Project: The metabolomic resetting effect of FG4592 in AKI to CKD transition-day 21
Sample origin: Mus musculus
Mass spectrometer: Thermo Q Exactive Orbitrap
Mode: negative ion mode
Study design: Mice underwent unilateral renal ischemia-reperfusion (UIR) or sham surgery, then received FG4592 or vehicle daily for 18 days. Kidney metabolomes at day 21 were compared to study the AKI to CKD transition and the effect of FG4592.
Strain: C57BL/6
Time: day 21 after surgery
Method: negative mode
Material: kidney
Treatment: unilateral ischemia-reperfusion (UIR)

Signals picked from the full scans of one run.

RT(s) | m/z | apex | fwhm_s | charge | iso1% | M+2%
507 | 273.927 | 4.2e4 | 5 | - | - | -
508 | 268.029 | 3.4e4 | 3 | - | - | -
509 | 393.066 | 1.2e5 | 4 | - | - | -
509 | 275.924 | 3.8e4 | 5 | - | - | -
509 | 396.152 | 1.7e5 | 3 | 1 | 17 | -
509 | 369.133 | 1.4e5 | 3 | 1 | 20 | 30
509 | 379.162 | 1.4e5 | 3 | 1 | 17 | -
510 | 336.149 | 6.9e4 | 4 | - | - | -
510 | 172.039 | 3.7e4 | 14 | - | - | -
510 | 149.990 | 3.6e4 | 5 | - | - | -
511 | 151.025 | 3.3e5 | 58 | - | - | -
511 | 333.008 | 5.4e5 | 4 | 1 | 17 | 5
511 | 131.034 | 2.8e5 | 10 | - | - | -
511 | 433.115 | 8.4e4 | 4 | 1 | 28 | -
511 | 265.029 | 7.4e4 | 4 | - | - | -
512 | 164.071 | 7.8e5 | 2 | - | - | -
512 | 210.113 | 1.4e5 | 4 | - | - | -
512 | 121.998 | 1.4e5 | 47 | - | - | -
512 | 303.146 | 6.9e4 | 4 | - | - | -
513 | 284.080 | 5.4e5 | 3 | - | - | -
513 | 122.023 | 4.9e5 | 13 | - | - | -
513 | 514.326 | 8.6e4 | 4 | 1 | 29 | -
513 | 487.307 | 7.5e4 | 4 | 1 | 27 | 31
513 | 164.071 | 7.4e5 | 3 | - | - | -
515 | 109.003 | 5.2e5 | 4 | - | - | -
515 | 472.238 | 3.4e4 | 12 | - | - | -
516 | 187.087 | 5.7e5 | 4 | 1 | 10 | -
516 | 265.066 | 5.2e4 | 4 | - | - | -
516 | 363.019 | 1.0e5 | 4 | 1 | 23 | -
516 | 349.003 | 3.9e4 | 4 | - | - | -
517 | 410.223 | 1.3e5 | 4 | 1 | 20 | -
517 | 401.219 | 6.4e4 | 10 | - | - | -
517 | 109.003 | 5.2e5 | 2 | - | - | -
517 | 124.039 | 3.5e5 | 4 | - | - | -
517 | 383.212 | 1.8e5 | 4 | 1 | 18 | -
517 | 228.160 | 6.2e4 | 12 | - | - | -
517 | 134.895 | 4.6e4 | 11 | - | - | -
517 | 431.229 | 3.3e4 | 5 | - | - | -
518 | 355.141 | 5.7e5 | 4 | 1 | 18 | -
518 | 137.023 | 3.2e5 | 15 | - | - | -
